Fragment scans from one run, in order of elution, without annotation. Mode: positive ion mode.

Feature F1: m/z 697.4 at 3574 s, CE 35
# MEDIUM, 5-25%
375.1, 491.6, 311.2, 271.0, 679.2, 287.4
# STRONG, 25-60%
585.6, 678.4, 359.5
# VERY STRONG, 60-100%
651.6

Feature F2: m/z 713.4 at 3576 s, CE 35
# MEDIUM, 5-25%
464.4, 331.3, 435.2, 507.4
# STRONG, 25-60%
641.3, 601.4, 375.3, 479.3, 287.2
# VERY STRONG, 60-100%
463.4

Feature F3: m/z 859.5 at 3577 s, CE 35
# MEDIUM, 5-25%
551.5, 595.7, 733.5, 523.3, 840.6
# STRONG, 25-60%
774.5, 567.3, 611.5, 419.5
# VERY STRONG, 60-100%
773.5

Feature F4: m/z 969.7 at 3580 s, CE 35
# STRONG, 25-60%
911.9, 737.8, 621.5, 795.6, 563.5, 912.9, 679.5, 893.8, 777.7
# VERY STRONG, 60-100%
969.8

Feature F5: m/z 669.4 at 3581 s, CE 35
# STRONG, 25-60%
331.3, 435.3, 287.1, 391.2, 597.4, 315.0, 243.3, 463.3
# VERY STRONG, 60-100%
419.4, 557.4

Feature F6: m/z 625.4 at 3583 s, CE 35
# MEDIUM, 5-25%
514.3, 315.3, 214.7, 303.2
# STRONG, 25-60%
553.3, 391.2, 271.1
# VERY STRONG, 60-100%
513.3, 287.2, 375.2

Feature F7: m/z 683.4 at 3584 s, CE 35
# MEDIUM, 5-25%
331.3, 287.2, 259.2
# STRONG, 25-60%
419.4, 598.4, 664.8, 611.5, 435.2, 557.3
# VERY STRONG, 60-100%
597.3

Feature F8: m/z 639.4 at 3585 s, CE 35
# MEDIUM, 5-25%
620.9, 514.4, 257.1, 386.3, 419.3, 243.3, 360.3
# STRONG, 25-60%
513.6
# VERY STRONG, 60-100%
553.4, 375.2

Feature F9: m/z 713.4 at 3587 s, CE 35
# STRONG, 25-60%
375.3, 695.1, 626.5, 434.9, 287.2, 359.2
# VERY STRONG, 60-100%
463.4, 479.4, 641.5, 601.4

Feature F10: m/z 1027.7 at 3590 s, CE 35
# MEDIUM, 5-25%
911.9, 679.6, 621.5, 951.6
# STRONG, 25-60%
969.8, 795.7, 893.7, 835.7, 737.7
# VERY STRONG, 60-100%
1027.8

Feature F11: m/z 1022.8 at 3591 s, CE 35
# MEDIUM, 5-25%
1006.5, 816.0
# STRONG, 25-60%
825.8, 687.5, 303.4, 986.0, 599.0
# VERY STRONG, 60-100%
1005.5, 1004.5, 348.7

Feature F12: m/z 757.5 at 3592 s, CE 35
# MEDIUM, 5-25%
551.4
# STRONG, 25-60%
479.5, 685.5, 507.4, 463.3, 271.3, 331.4
# VERY STRONG, 60-100%
419.5, 523.3, 645.5

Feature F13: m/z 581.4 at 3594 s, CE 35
# MEDIUM, 5-25%
509.5, 213.3
# STRONG, 25-60%
243.3, 375.4, 412.2, 510.8, 215.0
# VERY STRONG, 60-100%
469.2, 331.2, 347.2

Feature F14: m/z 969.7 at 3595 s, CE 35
# STRONG, 25-60%
854.7, 679.4, 622.8, 738.8, 952.1, 620.8
# VERY STRONG, 60-100%
737.5, 969.6, 621.7, 795.7

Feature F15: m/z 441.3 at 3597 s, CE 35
# MEDIUM, 5-25%
171.2, 359.2, 170.3, 147.1
# STRONG, 25-60%
189.0, 132.7
# VERY STRONG, 60-100%
315.1, 423.5, 135.2, 421.8

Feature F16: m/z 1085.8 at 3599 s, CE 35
# MEDIUM, 5-25%
621.6, 1028.8, 911.9, 737.6, 835.6, 969.6
# STRONG, 25-60%
795.6, 853.7, 1027.9
# VERY STRONG, 60-100%
1085.9

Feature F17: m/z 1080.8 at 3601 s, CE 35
# STRONG, 25-60%
465.5, 975.8, 946.9, 1063.3, 987.4, 813.0, 787.2
# VERY STRONG, 60-100%
701.7, 1062.6, 1036.6

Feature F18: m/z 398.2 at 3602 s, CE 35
# MEDIUM, 5-25%
347.9, 280.9, 303.3, 259.1, 381.1, 362.7
# STRONG, 25-60%
380.3, 379.4, 382.3
# VERY STRONG, 60-100%
383.1

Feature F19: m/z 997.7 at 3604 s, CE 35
# WEAK, 0-5%
894.8, 970.2, 457.5, 659.8, 620.0, 503.3
# MEDIUM, 5-25%
951.1, 893.9
# STRONG, 25-60%
952.9
# VERY STRONG, 60-100%
951.8

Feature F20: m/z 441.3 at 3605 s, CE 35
# MEDIUM, 5-25%
151.5
# STRONG, 25-60%
423.3, 161.2, 422.6, 323.3, 286.6, 311.1, 233.4
# VERY STRONG, 60-100%
315.3, 405.4

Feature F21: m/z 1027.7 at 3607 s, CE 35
# MEDIUM, 5-25%
680.0, 836.1, 909.5
# STRONG, 25-60%
970.4, 1009.0, 620.2, 737.6, 677.4, 621.5
# VERY STRONG, 60-100%
1027.8

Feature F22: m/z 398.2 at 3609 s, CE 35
# MEDIUM, 5-25%
313.3, 352.7, 368.0, 367.1
# STRONG, 25-60%
380.4, 383.3, 328.1, 381.0, 330.4
# VERY STRONG, 60-100%
379.3

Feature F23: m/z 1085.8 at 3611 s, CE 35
# MEDIUM, 5-25%
835.7, 796.7, 911.9
# STRONG, 25-60%
1028.9, 795.7, 1027.8, 505.4, 1049.3
# VERY STRONG, 60-100%
1086.0, 951.8

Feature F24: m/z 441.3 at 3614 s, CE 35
# MEDIUM, 5-25%
421.0, 422.2, 383.4, 413.2, 413.9, 441.5, 396.5
# STRONG, 25-60%
423.6, 422.8
# VERY STRONG, 60-100%
315.3

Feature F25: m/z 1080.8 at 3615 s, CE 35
# STRONG, 25-60%
1062.6, 813.0
# VERY STRONG, 60-100%
1063.4, 1057.9, 745.3, 502.4, 1061.8, 1036.8, 447.0, 944.5

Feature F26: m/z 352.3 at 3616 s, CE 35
# MEDIUM, 5-25%
309.8, 308.7, 316.2, 170.0, 241.0, 296.3
# STRONG, 25-60%
328.8, 334.2, 335.5
# VERY STRONG, 60-100%
311.3

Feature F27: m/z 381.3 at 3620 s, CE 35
# MEDIUM, 5-25%
255.2, 305.3, 337.3, 353.5, 333.0, 361.1, 336.3, 364.1
# STRONG, 25-60%
362.3
# VERY STRONG, 60-100%
363.2

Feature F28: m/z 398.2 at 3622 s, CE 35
# MEDIUM, 5-25%
352.4, 370.8, 283.3, 341.4, 325.2, 357.3, 326.1
# STRONG, 25-60%
382.9
# VERY STRONG, 60-100%
379.3, 380.3

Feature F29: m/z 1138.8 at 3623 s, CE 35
# MEDIUM, 5-25%
1077.3, 1043.0, 1065.2, 367.4, 831.6
# STRONG, 25-60%
1094.6, 800.9, 1058.3
# VERY STRONG, 60-100%
1120.5, 1121.6

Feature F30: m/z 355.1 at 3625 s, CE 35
# WEAK, 0-5%
327.1, 340.5, 338.5, 311.5, 298.4
# MEDIUM, 5-25%
285.0, 337.2, 336.5, 339.3
# VERY STRONG, 60-100%
267.0

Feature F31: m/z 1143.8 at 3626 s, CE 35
# STRONG, 25-60%
506.6, 1099.6
# VERY STRONG, 60-100%
830.0, 563.2, 883.4, 1125.6, 603.3, 875.8, 1097.7, 1143.7

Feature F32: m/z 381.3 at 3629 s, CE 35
# MEDIUM, 5-25%
311.4, 340.2, 335.5, 364.1, 269.3
# STRONG, 25-60%
337.1, 362.5, 353.1, 338.3
# VERY STRONG, 60-100%
363.2

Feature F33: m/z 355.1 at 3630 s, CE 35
# WEAK, 0-5%
327.1, 311.2, 338.3, 326.3, 299.2
# MEDIUM, 5-25%
337.3, 284.8, 336.5, 339.3
# VERY STRONG, 60-100%
267.0

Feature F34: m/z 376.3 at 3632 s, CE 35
# WEAK, 0-5%
210.2, 347.9, 359.3
# MEDIUM, 5-25%
292.4, 275.1, 218.9
# STRONG, 25-60%
293.3, 358.2, 209.1
# VERY STRONG, 60-100%
302.2

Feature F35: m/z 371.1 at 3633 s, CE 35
# MEDIUM, 5-25%
342.9, 352.2, 354.6, 327.2, 351.2, 329.8, 283.0, 300.8
# STRONG, 25-60%
353.3
# VERY STRONG, 60-100%
355.3

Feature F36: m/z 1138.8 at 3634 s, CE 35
# MEDIUM, 5-25%
730.6, 899.4, 476.6, 1054.1, 1038.4
# STRONG, 25-60%
1102.2, 1110.1, 1076.6, 1102.8
# VERY STRONG, 60-100%
1120.4

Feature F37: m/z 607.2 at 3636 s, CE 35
# MEDIUM, 5-25%
570.7, 544.8, 586.7, 571.4, 335.2, 362.4, 526.1
# VERY STRONG, 60-100%
589.3, 588.3, 513.3

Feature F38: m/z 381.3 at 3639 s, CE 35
# MEDIUM, 5-25%
362.3, 303.3, 345.2, 333.3, 337.2, 361.2, 365.1, 341.1
# STRONG, 25-60%
353.1
# VERY STRONG, 60-100%
363.2

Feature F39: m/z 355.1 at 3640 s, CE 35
# WEAK, 0-5%
314.1, 249.0, 241.2
# MEDIUM, 5-25%
284.9, 336.2, 327.1, 335.4, 227.2
# STRONG, 25-60%
337.1
# VERY STRONG, 60-100%
267.1

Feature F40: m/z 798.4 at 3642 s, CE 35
# WEAK, 0-5%
753.4, 726.5, 571.3, 343.2, 597.2, 779.4
# MEDIUM, 5-25%
780.4, 781.4
# STRONG, 25-60%
770.4
# VERY STRONG, 60-100%
669.4

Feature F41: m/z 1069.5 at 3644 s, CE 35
# MEDIUM, 5-25%
997.7, 1050.9, 998.7, 1023.6, 798.5, 1007.6
# STRONG, 25-60%
1051.7, 1025.6, 669.4
# VERY STRONG, 60-100%
1041.6

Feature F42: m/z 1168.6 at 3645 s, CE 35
# WEAK, 0-5%
1025.5, 1123.9, 798.3, 1141.4
# MEDIUM, 5-25%
669.3, 1041.6, 1150.6, 1151.7
# STRONG, 25-60%
1069.6
# VERY STRONG, 60-100%
1140.6

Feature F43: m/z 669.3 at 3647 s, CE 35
# MEDIUM, 5-25%
466.2, 327.1, 639.5, 641.2, 571.4, 650.5
# STRONG, 25-60%
651.4, 652.4, 343.3
# VERY STRONG, 60-100%
597.4

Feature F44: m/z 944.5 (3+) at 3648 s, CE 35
# MEDIUM, 5-25%
926.2, 927.3, 1082.5, 669.6, 918.6, 1352.8, 812.5, 891.0
# STRONG, 25-60%
909.3
# VERY STRONG, 60-100%
923.5

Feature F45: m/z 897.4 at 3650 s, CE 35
# WEAK, 0-5%
770.3, 784.5, 789.1, 810.6
# MEDIUM, 5-25%
879.4, 880.5, 878.6
# STRONG, 25-60%
669.4, 869.4
# VERY STRONG, 60-100%
798.4

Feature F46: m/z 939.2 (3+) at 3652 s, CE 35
# STRONG, 25-60%
1074.3, 765.5, 669.5, 1237.7, 1168.8, 893.6, 535.5, 1463.8
# VERY STRONG, 60-100%
1236.8, 1281.7

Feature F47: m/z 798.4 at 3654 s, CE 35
# WEAK, 0-5%
343.3, 456.4, 763.5, 651.6, 779.8
# MEDIUM, 5-25%
780.4, 781.5, 753.3
# STRONG, 25-60%
770.5
# VERY STRONG, 60-100%
669.3

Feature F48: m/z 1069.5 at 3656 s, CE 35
# MEDIUM, 5-25%
997.5, 998.6, 1052.7, 1041.0, 980.4, 1023.9
# STRONG, 25-60%
669.5
# VERY STRONG, 60-100%
1041.7, 1025.6, 1051.6

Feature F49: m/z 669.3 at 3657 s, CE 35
# MEDIUM, 5-25%
466.3, 327.2, 571.5, 624.4, 554.2, 639.3
# STRONG, 25-60%
343.3, 651.3, 652.4
# VERY STRONG, 60-100%
597.4

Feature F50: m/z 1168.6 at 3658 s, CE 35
# WEAK, 0-5%
1150.5, 1124.8, 1025.8, 1149.7, 998.6
# MEDIUM, 5-25%
669.5, 1069.0, 1151.8
# STRONG, 25-60%
1069.7
# VERY STRONG, 60-100%
1140.5

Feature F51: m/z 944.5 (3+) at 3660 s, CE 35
# MEDIUM, 5-25%
1082.5, 669.4, 909.1, 926.3, 1091.0, 927.6, 781.5, 727.3, 890.7
# VERY STRONG, 60-100%
923.7

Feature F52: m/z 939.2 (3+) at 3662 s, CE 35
# STRONG, 25-60%
1168.5, 1237.8, 765.5, 1074.9, 1335.7, 669.5, 1451.7, 1169.8, 921.2
# VERY STRONG, 60-100%
1236.7

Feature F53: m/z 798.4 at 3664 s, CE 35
# WEAK, 0-5%
753.3, 754.3, 763.4, 597.5, 343.3, 571.5
# MEDIUM, 5-25%
770.4, 780.2, 781.3
# VERY STRONG, 60-100%
669.5

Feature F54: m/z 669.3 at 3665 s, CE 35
# MEDIUM, 5-25%
571.4, 651.4, 650.7, 554.4, 639.5, 327.2, 466.5
# STRONG, 25-60%
652.4, 343.1
# VERY STRONG, 60-100%
597.4

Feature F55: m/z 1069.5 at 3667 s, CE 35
# MEDIUM, 5-25%
997.5, 1041.1, 998.6, 980.3, 1052.6, 1023.6
# STRONG, 25-60%
669.4
# VERY STRONG, 60-100%
1041.8, 1025.5, 1051.5

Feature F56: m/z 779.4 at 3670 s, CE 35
# MEDIUM, 5-25%
647.3, 734.3, 760.6
# STRONG, 25-60%
666.4, 551.4, 664.4, 480.1, 751.4
# VERY STRONG, 60-100%
762.5, 761.5

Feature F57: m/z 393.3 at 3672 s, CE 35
# MEDIUM, 5-25%
365.2, 351.9, 373.0, 350.7, 367.1, 353.0
# STRONG, 25-60%
376.2, 349.1
# VERY STRONG, 60-100%
374.9, 281.2

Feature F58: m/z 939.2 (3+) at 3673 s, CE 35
# STRONG, 25-60%
1352.6, 1169.7
# VERY STRONG, 60-100%
1236.6, 1237.4, 669.3, 1451.8, 921.4, 1168.7, 1069.6, 1281.5

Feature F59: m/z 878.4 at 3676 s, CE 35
# MEDIUM, 5-25%
859.7, 833.6, 779.5, 843.3, 551.3, 764.9
# STRONG, 25-60%
850.5, 765.5
# VERY STRONG, 60-100%
860.5, 861.5

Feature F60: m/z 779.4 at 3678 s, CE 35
# MEDIUM, 5-25%
647.5, 534.2
# STRONG, 25-60%
664.4, 760.8, 551.3, 751.4, 666.5, 480.3
# VERY STRONG, 60-100%
762.5, 761.5

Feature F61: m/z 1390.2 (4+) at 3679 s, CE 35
# STRONG, 25-60%
1632.9, 1375.1, 1045.6, 1556.6, 1588.8, 1344.3, 1348.5
# VERY STRONG, 60-100%
1480.7, 1561.8, 1316.5

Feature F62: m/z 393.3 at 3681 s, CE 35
# MEDIUM, 5-25%
292.1, 349.1
# STRONG, 25-60%
365.1, 376.2, 352.0, 347.1, 351.3
# VERY STRONG, 60-100%
281.1, 374.6, 375.3

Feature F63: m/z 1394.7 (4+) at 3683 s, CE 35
# MEDIUM, 5-25%
1566.5, 1578.6, 1638.4, 1545.6, 1599.7, 1445.5, 1465.2
# STRONG, 25-60%
1374.5, 1379.4
# VERY STRONG, 60-100%
1378.7

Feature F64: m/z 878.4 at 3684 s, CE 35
# MEDIUM, 5-25%
833.0, 761.5, 833.7, 779.5, 551.3
# VERY STRONG, 60-100%
861.5, 860.7, 859.9, 765.5, 850.5

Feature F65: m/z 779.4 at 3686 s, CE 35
# MEDIUM, 5-25%
760.6, 734.2, 760.0
# STRONG, 25-60%
761.4, 666.4, 664.4, 480.4, 751.3, 551.4
# VERY STRONG, 60-100%
762.4

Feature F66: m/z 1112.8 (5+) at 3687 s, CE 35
# STRONG, 25-60%
1143.2
# VERY STRONG, 60-100%
1224.7, 1053.2, 1094.8, 1092.3, 1094.1, 1196.3, 959.1, 1099.9, 1282.2

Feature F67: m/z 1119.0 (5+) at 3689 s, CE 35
# STRONG, 25-60%
1101.6, 1261.4, 1072.7, 1099.8
# VERY STRONG, 60-100%
1097.9, 1453.5, 1232.9, 1348.3, 1059.7, 1081.9

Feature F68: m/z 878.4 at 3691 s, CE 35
# MEDIUM, 5-25%
551.3, 833.4, 664.5, 779.5, 692.2
# STRONG, 25-60%
859.8
# VERY STRONG, 60-100%
860.7, 861.5, 850.4, 765.4

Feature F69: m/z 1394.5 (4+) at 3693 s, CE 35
# MEDIUM, 5-25%
1567.0, 1370.0, 1445.5, 1320.1, 1464.3
# STRONG, 25-60%
1374.2, 1343.4, 1600.6, 1486.2
# VERY STRONG, 60-100%
1378.6

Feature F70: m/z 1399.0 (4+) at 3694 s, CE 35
# STRONG, 25-60%
1324.0, 1644.1, 1343.6, 1629.1, 1217.2, 1491.7, 1605.0, 1572.2, 1356.0
# VERY STRONG, 60-100%
1380.3

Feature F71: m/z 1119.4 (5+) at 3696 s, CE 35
# STRONG, 25-60%
1102.4, 1098.2, 1285.7, 1290.3
# VERY STRONG, 60-100%
1100.6, 1261.6, 1059.8, 1072.9, 1101.7, 1103.1

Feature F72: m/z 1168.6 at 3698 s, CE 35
# MEDIUM, 5-25%
1149.7, 1150.9, 1122.0, 669.6, 1144.9, 1150.3, 1010.3
# STRONG, 25-60%
1069.5, 1140.0
# VERY STRONG, 60-100%
1140.7

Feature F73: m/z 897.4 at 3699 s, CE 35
# MEDIUM, 5-25%
869.5, 860.8, 669.4, 851.6, 876.8, 852.7
# STRONG, 25-60%
850.6, 879.6
# VERY STRONG, 60-100%
878.7, 798.4

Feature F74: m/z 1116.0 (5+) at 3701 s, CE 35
# STRONG, 25-60%
1100.2, 1257.2, 1099.5, 1098.6, 1097.7, 1056.7, 1229.0, 1344.2, 1175.7
# VERY STRONG, 60-100%
1103.2

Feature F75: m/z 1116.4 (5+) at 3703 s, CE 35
# MEDIUM, 5-25%
1099.4, 964.4, 1200.6, 1224.8, 1445.7, 943.0
# STRONG, 25-60%
1097.3, 1229.3, 1098.2
# VERY STRONG, 60-100%
1103.3

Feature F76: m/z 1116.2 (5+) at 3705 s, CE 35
# STRONG, 25-60%
1098.7, 1228.8, 1099.6, 1069.5, 1257.6, 1200.2, 1212.7
# VERY STRONG, 60-100%
1097.5, 1103.1, 1056.3

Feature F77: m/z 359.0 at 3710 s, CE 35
# WEAK, 0-5%
331.1, 342.0, 211.9
# MEDIUM, 5-25%
340.3, 315.0, 318.0, 312.9, 359.0, 339.1
# VERY STRONG, 60-100%
341.0

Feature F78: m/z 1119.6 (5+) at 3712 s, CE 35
# STRONG, 25-60%
982.9, 1059.7, 1179.6, 1228.7, 1266.1, 1283.7, 1102.4
# VERY STRONG, 60-100%
1100.8, 1261.6, 1089.7

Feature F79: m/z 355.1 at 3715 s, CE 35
# WEAK, 0-5%
284.3, 327.1
# MEDIUM, 5-25%
285.0, 243.0, 339.1, 354.8, 313.9, 337.9
# STRONG, 25-60%
336.9
# VERY STRONG, 60-100%
267.1

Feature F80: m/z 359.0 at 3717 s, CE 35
# WEAK, 0-5%
270.9, 313.2, 331.1
# MEDIUM, 5-25%
317.9, 342.2, 269.2, 315.0, 359.0, 270.2
# VERY STRONG, 60-100%
340.9

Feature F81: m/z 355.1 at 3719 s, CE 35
# WEAK, 0-5%
339.0, 242.8, 326.7, 311.9
# MEDIUM, 5-25%
284.9, 310.8, 313.9, 354.8
# STRONG, 25-60%
336.9
# VERY STRONG, 60-100%
267.0

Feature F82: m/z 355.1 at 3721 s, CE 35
# WEAK, 0-5%
310.5
# MEDIUM, 5-25%
243.0, 284.9, 313.9, 266.5, 339.1, 337.9, 354.8
# STRONG, 25-60%
336.9
# VERY STRONG, 60-100%
267.1

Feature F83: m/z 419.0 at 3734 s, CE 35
# WEAK, 0-5%
359.0, 374.9, 324.9
# MEDIUM, 5-25%
403.0, 419.1, 401.9, 377.9, 382.8, 391.0
# VERY STRONG, 60-100%
400.9

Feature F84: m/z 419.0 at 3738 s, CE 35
# WEAK, 0-5%
373.0, 380.8, 383.9, 330.9
# MEDIUM, 5-25%
403.0, 382.8, 418.7, 402.0, 377.8
# VERY STRONG, 60-100%
400.9

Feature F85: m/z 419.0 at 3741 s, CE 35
# WEAK, 0-5%
380.9, 329.9, 383.8, 374.8
# MEDIUM, 5-25%
401.9, 377.7, 403.1, 382.9, 418.8
# VERY STRONG, 60-100%
400.9

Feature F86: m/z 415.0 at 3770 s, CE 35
# MEDIUM, 5-25%
396.2, 371.8, 397.8, 373.9, 387.0, 378.9, 320.7
# STRONG, 25-60%
414.7
# VERY STRONG, 60-100%
396.9, 327.0

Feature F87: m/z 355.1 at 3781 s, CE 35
# WEAK, 0-5%
354.9, 310.9, 319.8, 313.8, 339.0, 261.0
# MEDIUM, 5-25%
284.8, 337.8
# STRONG, 25-60%
336.8
# VERY STRONG, 60-100%
267.0

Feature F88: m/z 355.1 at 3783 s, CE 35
# WEAK, 0-5%
339.0, 284.4, 318.9, 334.8
# MEDIUM, 5-25%
354.8, 285.0, 337.8, 326.9
# STRONG, 25-60%
336.8
# VERY STRONG, 60-100%
267.0

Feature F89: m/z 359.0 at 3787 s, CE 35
# WEAK, 0-5%
322.8, 326.9, 339.0, 269.1, 318.0, 323.7, 331.3
# MEDIUM, 5-25%
341.8, 358.7
# VERY STRONG, 60-100%
340.9

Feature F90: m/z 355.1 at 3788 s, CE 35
# WEAK, 0-5%
339.1, 310.7, 335.0, 318.9, 313.9
# MEDIUM, 5-25%
285.0, 354.8, 337.6
# STRONG, 25-60%
336.8
# VERY STRONG, 60-100%
267.0

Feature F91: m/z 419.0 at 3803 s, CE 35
# WEAK, 0-5%
382.8, 377.8, 391.0, 380.9, 398.8, 374.9
# MEDIUM, 5-25%
402.0, 403.0, 418.8
# VERY STRONG, 60-100%
400.8

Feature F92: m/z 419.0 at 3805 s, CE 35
# WEAK, 0-5%
374.9, 372.9, 329.7, 391.0, 398.8, 324.8
# MEDIUM, 5-25%
418.7, 401.8, 403.1
# VERY STRONG, 60-100%
400.9

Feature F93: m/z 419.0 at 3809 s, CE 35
# WEAK, 0-5%
374.7, 324.9, 375.8, 398.9, 330.0
# MEDIUM, 5-25%
403.0, 418.6, 401.9, 382.8
# VERY STRONG, 60-100%
400.9

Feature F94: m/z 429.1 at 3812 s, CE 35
# WEAK, 0-5%
384.8, 400.8, 408.8
# MEDIUM, 5-25%
411.9, 387.8, 374.7, 392.8, 358.1
# VERY STRONG, 60-100%
410.8, 341.2

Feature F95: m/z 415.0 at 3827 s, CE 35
# WEAK, 0-5%
399.1, 377.0, 386.8
# MEDIUM, 5-25%
414.8, 398.0, 371.0, 344.8, 378.9
# VERY STRONG, 60-100%
396.8, 327.0

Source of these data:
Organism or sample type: Homo sapiens
MS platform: Thermo LTQ XL
Preparation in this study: Sweat pooled, frozen, lyophilized; SDS-PAGE in 2 gels (175 ug peptides or 2 ug protein), slices excised, in-gel digested, reversed-phase nanoLC-MS/MS (Easy-Spray PepMap) on LTQ XL.
Study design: In-gel proteomic characterization of pooled exercise-induced sweat to deepen coverage of the sweat protein content. Pooled sweat was separated on two SDS-PAGE gels with different loading (peptide-based vs protein-based), and gel slices were analysed.
Fraction: gel slice 5
Method: gel loaded with 175ug_Peptide
Treatment: exercise on treadmill
Material: sweat
Project: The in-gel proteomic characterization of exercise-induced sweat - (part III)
